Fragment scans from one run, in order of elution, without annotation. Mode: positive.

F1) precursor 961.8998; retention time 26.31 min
662.547, 9999; 661.585, 7118; 634.574, 4323; 632.499, 4262; 604.443, 3254; 660.536, 3215; 944.871, 2934; 606.473, 2888; 633.516, 2878; 944.286, 2668; 631.579, 2634; 605.514, 2578; 603.490, 2522; 688.642, 2156

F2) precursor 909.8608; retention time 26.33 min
635.502, 9999; 579.470, 9955; 636.516, 8700; 580.594, 7304; 609.476, 6689; 634.538, 5214; 608.518, 5043; 578.421, 4926; 610.603, 4528; 607.506, 3515; 627.543, 3154; 653.471, 2968; 892.642, 1947; 599.420, 1920

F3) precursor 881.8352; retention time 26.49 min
608.610, 9999; 580.466, 9472; 599.425, 9130; 625.376, 7236; 607.538, 5781; 579.518, 5322; 552.514, 4170; 577.538, 1969; 551.426, 1808; 603.581, 959

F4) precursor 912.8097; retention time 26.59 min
655.476, 9999; 599.394, 9462; 656.499, 4851; 629.481, 4753; 600.422, 3591; 627.470, 2176; 633.499, 2173; 630.601, 2055; 577.469, 2003; 607.506, 1566; 634.617, 1371; 628.483, 1103; 578.529, 894; 608.607, 521

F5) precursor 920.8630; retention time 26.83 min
577.567, 9999; 647.653, 9857; 591.629, 6332; 621.675, 4065; 633.748, 3581; 903.471, 2978; 564.555, 1343; 772.415, 1113; 896.543, 1072; 860.951, 821; 605.597, 625; 860.418, 600; 831.774, 521; 635.231, 505

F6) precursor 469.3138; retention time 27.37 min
400.862, 9999; 450.809, 3542; 325.114, 3447; 452.236, 2690; 451.423, 2236; 425.987, 1565; 423.818, 1304; 433.186, 1058; 423.114, 1000; 410.730, 931; 408.860, 883; 339.060, 873; 409.365, 710; 411.914, 695

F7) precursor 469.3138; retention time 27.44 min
400.913, 9999; 451.096, 8246; 325.136, 2844; 452.090, 2666; 401.920, 2118; 410.863, 1881; 426.814, 1771; 422.961, 1413; 395.790, 1070; 383.831, 928; 409.004, 875; 350.282, 801; 299.169, 766; 322.012, 669

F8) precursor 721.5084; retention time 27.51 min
652.759, 9999; 283.290, 9213; 674.848, 3686; 284.326, 3183; 692.642, 1777; 255.265, 1482; 679.275, 1267; 675.739, 1191; 681.126, 889; 702.596, 829; 704.670, 814; 653.954, 743; 285.137, 603; 476.818, 448

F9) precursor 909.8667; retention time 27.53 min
636.487, 9999; 608.523, 9189; 607.536, 6977; 580.555, 4814; 579.558, 4223; 635.477, 3764; 627.551, 1811; 552.409, 1186; 841.489, 887; 551.547, 691; 577.349, 608; 625.650, 577; 599.317, 505; 626.548, 401

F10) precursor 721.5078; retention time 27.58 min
652.780, 9999; 674.918, 3188; 653.533, 3025; 660.618, 1577; 704.503, 1411; 692.902, 1318; 455.091, 1224; 677.043, 848; 633.046, 783; 607.091, 427; 591.091, 386; 676.364, 379; 674.364, 355

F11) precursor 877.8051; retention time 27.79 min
578.543, 9999; 604.586, 8393; 577.480, 6869; 603.505, 4799; 860.731, 1938; 860.048, 962; 809.659, 906; 575.550, 521; 808.962, 511; 831.948, 437; 830.970, 395; 817.562, 260

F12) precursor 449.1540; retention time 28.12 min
235.998, 9999; 380.981, 3112; 431.138, 2761; 403.022, 1262; 430.319, 716; 254.207, 633; 433.005, 472; 404.975, 466; 363.957, 404; 389.058, 385; 239.234, 384; 389.850, 378; 393.094, 352; 381.977, 334

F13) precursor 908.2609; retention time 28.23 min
634.507, 9999; 608.572, 7026; 578.529, 6850; 625.508, 3676; 633.616, 3654; 890.069, 3078; 607.538, 2069; 552.524, 1593; 605.440, 1442; 861.741, 1191; 577.588, 1055; 890.645, 1051; 579.321, 931; 635.353, 917

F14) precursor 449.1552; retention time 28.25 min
236.028, 9999; 380.958, 3115; 430.962, 1864; 402.969, 1213; 388.901, 949; 433.048, 669; 320.078, 482; 404.877, 437; 430.259, 437; 318.956, 394; 367.027, 371; 393.189, 257; 406.274, 242; 365.096, 207

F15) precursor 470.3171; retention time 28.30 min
451.800, 9999; 256.979, 6298; 401.935, 4541; 402.948, 3239; 425.973, 2763; 423.915, 2607; 410.920, 2590; 326.134, 1534; 401.381, 1240; 384.823, 1001; 452.821, 929; 411.992, 914; 381.817, 892; 453.356, 873

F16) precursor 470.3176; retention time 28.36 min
451.862, 9999; 423.859, 9096; 425.959, 7499; 256.927, 6664; 402.932, 5449; 401.896, 5214; 410.947, 5175; 449.855, 4287; 424.985, 4255; 409.972, 2822; 452.855, 2190; 453.455, 1854; 427.212, 1316; 384.911, 1283

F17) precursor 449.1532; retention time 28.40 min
236.013, 9999; 380.938, 2785; 430.851, 2131; 433.148, 1033; 402.914, 622; 393.332, 575; 405.879, 558; 407.392, 370; 405.010, 288; 388.988, 265

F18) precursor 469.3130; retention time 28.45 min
400.893, 9999; 450.996, 3313; 469.307, 3049; 325.073, 2934; 422.983, 1520; 451.721, 1501; 387.036, 1435; 452.353, 1378; 401.977, 1024; 257.012, 679; 408.912, 411; 327.685, 381; 339.044, 351; 411.189, 295

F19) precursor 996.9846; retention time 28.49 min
667.591, 9999; 666.620, 5712; 669.699, 3132; 979.681, 934; 668.668, 796; 928.639, 266

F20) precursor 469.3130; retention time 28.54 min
400.857, 9999; 451.453, 2486; 324.904, 1961; 450.656, 1413; 401.979, 1409; 422.852, 1139; 408.928, 1131; 338.918, 846; 310.829, 716; 411.244, 715; 384.103, 703; 386.904, 542; 441.113, 497; 257.115, 467

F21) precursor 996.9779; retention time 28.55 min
667.641, 9999; 666.624, 5390; 669.687, 1669; 979.717, 1019; 668.630, 950

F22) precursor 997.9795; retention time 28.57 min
668.583, 9999; 667.652, 8651; 670.742, 2137; 666.663, 1595; 669.814, 1564; 980.541, 857; 981.112, 652; 967.830, 326; 937.800, 248

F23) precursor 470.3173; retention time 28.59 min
451.730, 9999; 402.850, 5854; 256.928, 5288; 423.964, 3271; 410.969, 2512; 424.979, 2405; 401.809, 2326; 413.161, 1665; 425.961, 1490; 446.866, 757; 452.955, 589; 409.861, 529; 429.129, 498; 356.307, 473

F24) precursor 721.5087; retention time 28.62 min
652.863, 9999; 283.269, 9023; 702.836, 6738; 635.783, 3669; 674.844, 2971; 703.366, 2086; 653.812, 1760; 676.217, 1393; 468.412, 1366; 703.953, 1180; 673.771, 1142; 584.949, 1084; 485.229, 1025; 397.273, 600

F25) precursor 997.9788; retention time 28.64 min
668.605, 9999; 667.632, 8774; 666.622, 2326; 670.715, 2289; 669.639, 2257; 980.392, 1057; 929.610, 277; 980.969, 271

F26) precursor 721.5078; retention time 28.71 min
652.727, 9999; 283.226, 7778; 674.796, 7070; 284.267, 4582; 703.144, 4453; 675.322, 1609; 413.052, 1481; 662.146, 1332; 653.605, 1225; 629.051, 1187; 638.675, 1079; 467.311, 1033; 692.451, 1020; 684.779, 1012

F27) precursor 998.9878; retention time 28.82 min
668.594, 9999; 669.553, 8539; 667.596, 4301; 670.668, 2003; 671.651, 1412; 938.635, 998; 981.762, 778; 666.734, 746; 964.343, 338

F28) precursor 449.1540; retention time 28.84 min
236.043, 9999; 380.987, 4331; 431.490, 2744; 430.789, 2544; 402.987, 2076; 433.129, 749; 405.023, 742; 393.181, 588; 254.160, 584; 381.962, 532; 364.919, 497; 388.923, 484; 389.446, 483; 389.989, 477

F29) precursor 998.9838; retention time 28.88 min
668.630, 9999; 669.692, 6069; 667.613, 4953; 981.864, 1814; 670.608, 1805; 671.662, 1654; 930.638, 884; 666.714, 384; 816.498, 214; 952.896, 212; 937.284, 212

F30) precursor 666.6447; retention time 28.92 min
598.913, 9999; 293.256, 9096; 311.286, 5458; 354.395, 4199; 649.007, 3610; 275.257, 2851; 374.087, 1981; 598.094, 1692; 587.688, 1577; 619.918, 1279; 579.649, 1219; 191.106, 933; 227.115, 915; 610.366, 842

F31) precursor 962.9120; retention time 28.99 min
689.611, 9999; 663.521, 7626; 577.216, 5786; 633.469, 4731; 577.749, 4004; 661.591, 2253; 945.339, 1999; 605.295, 1311; 758.765, 1072; 932.044, 818; 601.636, 396; 605.818, 333

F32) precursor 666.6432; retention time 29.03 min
293.347, 9999; 598.821, 9486; 311.262, 3313; 354.369, 3034; 620.692, 2700; 597.911, 2656; 283.286, 2583; 353.291, 2539; 309.367, 2066; 606.680, 1420; 509.017, 1305; 608.995, 839; 374.285, 821; 640.224, 790

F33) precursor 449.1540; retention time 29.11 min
236.060, 9999; 380.919, 4619; 430.856, 3632; 403.105, 3049; 433.085, 1208; 388.785, 828; 389.697, 759; 239.066, 716; 255.276, 629; 318.820, 566; 320.035, 561; 432.312, 524; 345.170, 440; 391.202, 437

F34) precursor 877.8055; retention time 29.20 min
578.482, 9999; 604.555, 6215; 577.523, 6069; 860.127, 2257; 603.506, 2077; 809.568, 1014; 819.724, 851; 854.324, 340; 860.776, 319

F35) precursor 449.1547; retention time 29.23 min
236.064, 9999; 431.125, 3432; 380.805, 3227; 402.816, 1110; 433.101, 688; 319.995, 423; 364.091, 406; 406.753, 381; 381.917, 348; 254.270, 327; 255.134, 290; 388.899, 289; 420.731, 271; 347.258, 244

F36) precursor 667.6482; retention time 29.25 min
598.823, 9999; 294.181, 5556; 293.261, 4758; 620.962, 3047; 622.143, 2920; 354.361, 1612; 599.997, 1487; 649.791, 1467; 588.634, 1459; 375.416, 1385; 617.821, 1196; 624.409, 1042; 537.819, 964; 585.865, 875

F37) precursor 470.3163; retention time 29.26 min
402.839, 9999; 401.779, 9818; 423.879, 8837; 257.003, 8588; 451.653, 7831; 452.274, 3940; 453.198, 3908; 425.858, 3083; 371.059, 3044; 368.690, 2167; 386.094, 1734; 356.863, 1617; 409.829, 1492; 393.899, 1340

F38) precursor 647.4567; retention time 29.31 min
441.238, 9999; 591.430, 5366; 385.200, 2459; 283.210, 1318; 347.194, 1229; 578.897, 1222; 629.069, 1167; 600.842, 1073; 291.163, 828; 297.345, 650; 579.955, 645; 329.143, 642; 587.355, 608; 516.984, 558

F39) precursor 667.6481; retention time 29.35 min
598.848, 9999; 294.354, 6772; 311.335, 6479; 293.225, 5024; 621.747, 4560; 649.687, 3047; 606.815, 2414; 276.325, 2296; 284.261, 2052; 599.905, 1882; 584.555, 1786; 275.346, 1673; 312.272, 1467; 620.898, 1389

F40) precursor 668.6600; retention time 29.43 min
311.317, 9999; 283.315, 9027; 608.966, 2624; 600.782, 2315; 295.246, 2136; 293.306, 1756; 600.162, 1485; 516.107, 1460; 649.944, 1337; 589.768, 1088; 640.353, 1084; 622.276, 939; 623.943, 923; 651.178, 909

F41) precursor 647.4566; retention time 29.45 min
441.186, 9999; 591.409, 4987; 385.128, 3366; 629.165, 1894; 311.345, 1688; 347.175, 1636; 601.007, 1355; 578.894, 896; 586.948, 760; 535.399, 707; 291.074, 619; 628.403, 599; 516.908, 575; 329.161, 515

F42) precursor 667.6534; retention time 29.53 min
293.344, 9999; 598.840, 8910; 294.343, 7787; 354.416, 4272; 599.907, 3615; 621.927, 3488; 355.300, 2355; 295.140, 2202; 255.251, 1913; 609.174, 1907; 167.173, 1800; 649.449, 1473; 276.086, 1429; 358.263, 1255

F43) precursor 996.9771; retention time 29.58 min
666.595, 9999; 667.622, 3115; 668.626, 2051; 669.591, 634; 978.670, 480; 979.687, 344

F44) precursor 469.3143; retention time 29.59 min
400.898, 9999; 451.341, 3950; 324.909, 3264; 422.997, 1076; 338.902, 1074; 452.374, 1054; 425.815, 762; 410.939, 728; 386.883, 688; 409.928, 645; 333.001, 580; 310.957, 514; 213.179, 416; 401.895, 346

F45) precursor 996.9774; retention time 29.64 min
666.554, 9999; 668.564, 2202; 667.511, 1910; 978.608, 565; 669.595, 331; 979.617, 214

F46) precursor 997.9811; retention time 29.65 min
668.617, 9999; 667.599, 9184; 666.533, 2219; 670.702, 1761; 669.617, 1744; 980.641, 1383

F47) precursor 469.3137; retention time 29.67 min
400.834, 9999; 451.146, 2481; 422.842, 1826; 324.932, 1791; 452.287, 1610; 408.829, 1273; 386.945, 1233; 311.012, 900; 450.396, 846; 426.001, 799; 338.863, 716; 410.915, 702; 383.817, 588; 401.810, 552

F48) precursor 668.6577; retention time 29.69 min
311.366, 9999; 283.351, 6816; 650.603, 3918; 601.021, 3908; 622.810, 3728; 295.146, 3213; 294.325, 2417; 516.102, 1865; 355.261, 1393; 589.655, 992; 517.051, 795; 551.504, 759; 184.147, 625; 195.129, 622

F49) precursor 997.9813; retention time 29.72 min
667.571, 9999; 668.570, 9882; 666.649, 2922; 669.611, 2285; 670.662, 1991; 980.634, 1658

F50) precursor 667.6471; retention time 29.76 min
598.772, 9999; 293.305, 6015; 294.295, 4653; 354.400, 3073; 311.296, 2715; 357.443, 2230; 275.147, 2178; 355.415, 1943; 353.389, 1885; 599.933, 1828; 276.333, 1360; 177.015, 1238; 588.612, 1143; 649.335, 981

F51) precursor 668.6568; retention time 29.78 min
283.286, 9999; 311.301, 7065; 650.553, 4550; 600.931, 4108; 623.016, 2954; 516.144, 2257; 651.303, 1838; 356.419, 1771; 293.202, 1734; 277.189, 1546; 608.903, 1172; 583.277, 1163; 517.180, 1121; 583.904, 915

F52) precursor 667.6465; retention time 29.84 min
293.366, 9999; 599.899, 6030; 516.117, 4987; 621.775, 4321; 275.299, 4238; 649.978, 4167; 598.990, 3979; 375.448, 3703; 605.577, 3527; 294.293, 3452; 582.970, 3383; 357.386, 2693; 588.828, 1942; 374.316, 1431

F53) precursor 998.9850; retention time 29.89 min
668.627, 9999; 669.619, 6923; 667.623, 5322; 670.665, 2016; 671.649, 1338; 981.873, 1036; 666.643, 663; 930.490, 276; 952.583, 236

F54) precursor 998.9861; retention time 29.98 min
668.601, 9999; 669.566, 9008; 667.575, 3816; 670.590, 1833; 981.694, 1434; 671.572, 1319; 666.671, 1090; 980.920, 282; 930.859, 275

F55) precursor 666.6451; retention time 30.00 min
598.828, 9999; 293.296, 9516; 311.310, 6088; 620.550, 3964; 353.322, 3955; 356.314, 3247; 275.281, 2903; 354.336, 2578; 283.153, 2455; 597.816, 2059; 587.566, 1942; 163.137, 1695; 606.662, 1661; 648.725, 996

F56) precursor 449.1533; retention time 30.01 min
236.105, 9999; 380.987, 3095; 431.160, 3059; 403.061, 2602; 433.163, 1644; 393.147, 1022; 389.875, 809; 381.886, 809; 404.882, 694; 363.725, 611; 389.026, 562; 320.125, 561; 309.259, 456; 265.040, 367

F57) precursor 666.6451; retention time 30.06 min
598.854, 9999; 293.316, 7865; 620.904, 4924; 354.304, 2959; 374.263, 2129; 606.757, 1990; 648.909, 1703; 610.477, 1011; 619.896, 988; 587.302, 822; 353.423, 793; 553.361, 765; 642.500, 644; 549.775, 606

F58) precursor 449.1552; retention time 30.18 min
235.987, 9999; 380.868, 3852; 430.708, 2383; 403.018, 1427; 431.273, 1282; 393.298, 1092; 366.822, 926; 398.662, 458; 433.075, 458; 406.019, 349; 133.042, 345; 319.895, 340; 382.028, 328; 419.272, 305

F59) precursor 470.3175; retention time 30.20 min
256.989, 9999; 424.009, 5209; 401.971, 4834; 402.911, 4577; 452.289, 3423; 426.046, 2895; 410.909, 2038; 453.335, 1882; 425.077, 1377; 326.137, 1271; 410.221, 1200; 456.103, 1088; 396.014, 905; 434.221, 624

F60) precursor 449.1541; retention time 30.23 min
235.984, 9999; 430.965, 4069; 380.906, 3032; 402.883, 1169; 320.159, 835; 389.843, 560; 389.059, 535; 404.898, 521; 432.456, 398; 254.274, 315; 298.869, 208; 309.320, 204

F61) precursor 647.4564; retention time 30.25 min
441.218, 9999; 591.374, 6572; 385.165, 2442; 578.736, 1867; 600.874, 1782; 311.333, 1561; 629.019, 1443; 347.113, 1432; 297.229, 1227; 283.330, 1166; 623.925, 934; 629.894, 743; 586.932, 735; 329.312, 692

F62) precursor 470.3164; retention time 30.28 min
451.849, 9999; 256.956, 6113; 401.927, 5048; 423.856, 3772; 402.908, 3589; 425.993, 2286; 449.901, 1339; 441.924, 1155; 452.730, 1149; 411.946, 1051; 325.019, 1030; 395.899, 791; 370.715, 788; 410.869, 768

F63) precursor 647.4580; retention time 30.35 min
441.176, 9999; 591.322, 5161; 385.134, 3105; 600.710, 2037; 283.341, 1925; 347.172, 1907; 579.005, 1671; 628.840, 1557; 311.302, 1420; 601.908, 1025; 329.183, 964; 297.257, 846; 516.859, 809; 291.235, 806

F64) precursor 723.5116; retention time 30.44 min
654.899, 9999; 676.863, 5995; 586.821, 2607; 688.735, 2434; 656.083, 2300; 678.089, 2225; 714.546, 2168; 677.460, 2085; 704.495, 1544; 695.409, 1514; 662.859, 1443; 475.038, 1086; 699.594, 1044; 706.499, 1023

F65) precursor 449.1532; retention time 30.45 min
236.066, 9999; 431.042, 2651; 380.960, 1651; 403.036, 1273; 433.007, 909; 320.009, 683; 319.025, 458; 239.082, 362; 390.912, 358; 388.886, 351; 334.892, 290; 393.375, 281

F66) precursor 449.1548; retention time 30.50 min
236.071, 9999; 380.938, 2164; 430.653, 1361; 403.018, 991; 431.424, 811; 433.032, 457; 406.896, 370; 363.862, 328; 381.974, 327; 254.253, 309; 346.963, 224; 413.370, 215; 388.906, 207

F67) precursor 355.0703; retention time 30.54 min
266.958, 9999; 336.771, 1603; 295.116, 1011; 284.962, 864; 286.883, 711; 308.898, 659; 339.111, 647; 281.077, 517; 337.318, 446; 314.108, 391; 297.049, 254; 310.915, 223; 312.891, 208

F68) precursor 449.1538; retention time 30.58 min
235.989, 9999; 431.003, 2328; 380.854, 1855; 402.882, 875; 432.689, 738; 388.925, 532; 364.049, 373; 433.249, 328; 393.128, 300; 405.011, 274; 389.796, 227; 239.059, 209

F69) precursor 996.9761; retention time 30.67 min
667.605, 9999; 666.636, 4201; 669.647, 2099; 979.639, 1247; 668.611, 958; 928.761, 647

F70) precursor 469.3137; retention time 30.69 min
400.846, 9999; 325.062, 5214; 451.789, 2688; 450.945, 2641; 386.822, 1482; 422.983, 1127; 333.157, 986; 423.992, 796; 402.106, 719; 338.891, 664; 410.818, 659; 424.889, 652; 408.880, 627; 315.060, 415

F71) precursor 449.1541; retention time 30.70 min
235.993, 9999; 380.978, 1693; 430.883, 1202; 402.792, 695; 388.970, 673; 432.983, 402; 405.910, 342; 254.316, 296; 405.107, 289; 318.744, 264; 320.171, 230; 439.917, 229; 439.108, 223; 390.825, 222

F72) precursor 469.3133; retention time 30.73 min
400.851, 9999; 325.041, 2951; 422.816, 1546; 450.822, 1544; 452.288, 1422; 408.993, 956; 338.915, 892; 310.818, 889; 354.708, 797; 411.003, 732; 400.282, 727; 213.135, 679; 387.084, 482; 410.123, 466

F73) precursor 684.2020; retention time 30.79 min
429.016, 9999; 341.125, 3520; 355.101, 2192; 637.775, 2154; 616.970, 740; 615.939, 698; 598.836, 460; 666.660, 406; 665.674, 359; 625.790, 289; 445.180, 284; 676.408, 215; 506.134, 206

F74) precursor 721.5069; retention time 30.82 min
652.823, 9999; 283.261, 4340; 674.940, 4279; 284.198, 3930; 653.780, 2732; 662.244, 1248; 675.722, 1150; 660.909, 1057; 638.675, 816; 703.406, 729; 685.951, 726; 635.691, 670; 663.592, 641; 655.046, 634

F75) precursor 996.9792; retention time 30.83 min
667.598, 9999; 666.553, 4323; 668.840, 1152; 928.619, 961; 669.973, 619; 669.402, 594; 979.908, 234; 950.868, 201

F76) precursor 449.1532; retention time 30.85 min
235.975, 9999; 380.822, 2060; 430.786, 1384; 402.958, 1182; 393.230, 704; 433.028, 528; 431.433, 511; 388.957, 502; 382.043, 457; 406.200, 430; 318.964, 398; 405.000, 355; 320.157, 348; 364.862, 294

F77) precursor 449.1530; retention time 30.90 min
235.971, 9999; 430.855, 2023; 381.002, 1789; 403.022, 468; 433.139, 398; 388.865, 321; 380.446, 312; 334.843, 258; 393.244, 222; 406.693, 221; 304.906, 215

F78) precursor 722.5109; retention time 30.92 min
653.890, 9999; 676.658, 6630; 705.233, 6425; 654.790, 5571; 675.795, 3342; 309.232, 2759; 693.660, 2531; 227.250, 2202; 694.481, 2063; 678.716, 1734; 633.819, 1697; 637.369, 1597; 508.903, 1565; 688.040, 1217

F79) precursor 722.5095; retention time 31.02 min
654.784, 9999; 675.783, 9081; 653.884, 8822; 704.361, 3344; 676.832, 2429; 710.192, 2385; 592.716, 2281; 608.902, 1372; 677.372, 1155; 705.495, 1040; 704.865, 1023; 636.594, 1016; 458.949, 1001; 710.950, 972

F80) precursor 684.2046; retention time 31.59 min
428.954, 9999; 341.052, 4438; 354.975, 2312; 638.870, 686; 602.355, 526; 502.961, 485; 666.523, 451; 660.952, 295; 539.907, 264; 266.996, 258; 624.459, 231; 522.947, 219; 541.125, 218

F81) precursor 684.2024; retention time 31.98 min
428.943, 9999; 341.073, 1841; 354.995, 1841; 666.903, 495; 266.932, 465; 412.363, 238

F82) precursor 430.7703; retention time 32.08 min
341.926, 9999; 343.021, 4890; 341.020, 3276; 412.888, 571; 358.727, 517; 359.717, 477; 421.785, 321; 395.269, 233

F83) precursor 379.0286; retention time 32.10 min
310.989, 9999; 296.994, 1238; 360.948, 1050; 319.867, 904; 229.050, 718; 318.765, 618; 349.041, 510; 312.045, 428; 281.052, 403; 333.091, 229; 215.091, 206

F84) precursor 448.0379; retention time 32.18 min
432.060, 9999; 402.039, 8412; 411.717, 1355; 363.043, 976; 416.505, 856; 402.762, 837; 285.226, 762; 431.401, 738; 379.957, 699; 386.961, 690; 289.130, 660; 318.133, 644; 344.860, 618; 314.182, 366

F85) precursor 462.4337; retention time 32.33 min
415.967, 9999; 444.000, 8114; 431.164, 4099; 402.818, 3288; 248.930, 2693; 453.833, 2644; 363.104, 2480; 401.776, 2031; 443.317, 1671; 314.050, 1141; 418.145, 1138; 215.091, 526; 444.727, 507; 242.000, 462

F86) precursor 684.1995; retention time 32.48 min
428.942, 9999; 340.942, 3195; 355.086, 1662; 371.069, 450; 267.002, 420; 666.924, 397; 503.014, 379; 206.996, 361; 444.828, 300; 221.268, 256; 637.910, 244

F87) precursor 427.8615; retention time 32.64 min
268.712, 9999; 129.022, 7861; 214.919, 7768; 286.972, 7177; 269.282, 5322; 383.069, 4001; 381.993, 3349; 251.236, 2961; 299.070, 2920; 360.010, 2610; 110.957, 1333; 369.758, 1011; 147.051, 871; 410.000, 715

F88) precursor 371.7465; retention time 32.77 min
354.988, 9999; 356.081, 3554; 312.110, 2912; 353.966, 1212; 259.041, 1189; 313.091, 847; 282.989, 706; 303.054, 572; 353.220, 530; 326.992, 521; 324.836, 468; 328.815, 388; 148.957, 294; 330.044, 268

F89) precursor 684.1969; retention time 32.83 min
428.986, 9999; 341.040, 3725; 355.046, 1708; 616.004, 666

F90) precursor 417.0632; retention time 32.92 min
328.997, 9999; 398.966, 5576; 357.098, 4328; 371.176, 3320; 343.060, 3144; 267.173, 2541; 398.375, 1847; 326.784, 1822; 399.486, 1705; 295.049, 1352; 328.226, 1219; 347.131, 958; 258.954, 808; 349.091, 486

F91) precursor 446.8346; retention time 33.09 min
429.993, 9999; 431.039, 4838; 343.050, 1774; 378.862, 1164; 428.967, 1162; 400.907, 980; 342.095, 820; 300.777, 270

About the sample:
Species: Mus musculus
Instrument: LTQ-FT Thermo Scientific
Study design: Lipid droplets were isolated from hepatocytes of mice that were fed normal chow, fasted, or fed a high-fat diet. Lipidomic profiles of triacylglycerols and phospholipids were compared to see how nutritional stress changes the lipid droplet lipidome.
Treatment: fed high-fat diet
Method: TG positive mode LC-MS, LTQ ion trap
Material: hepatocyte lipid droplets
Genotype: wild type
Dataset: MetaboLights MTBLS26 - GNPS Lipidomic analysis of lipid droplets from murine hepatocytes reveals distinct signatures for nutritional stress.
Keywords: murine
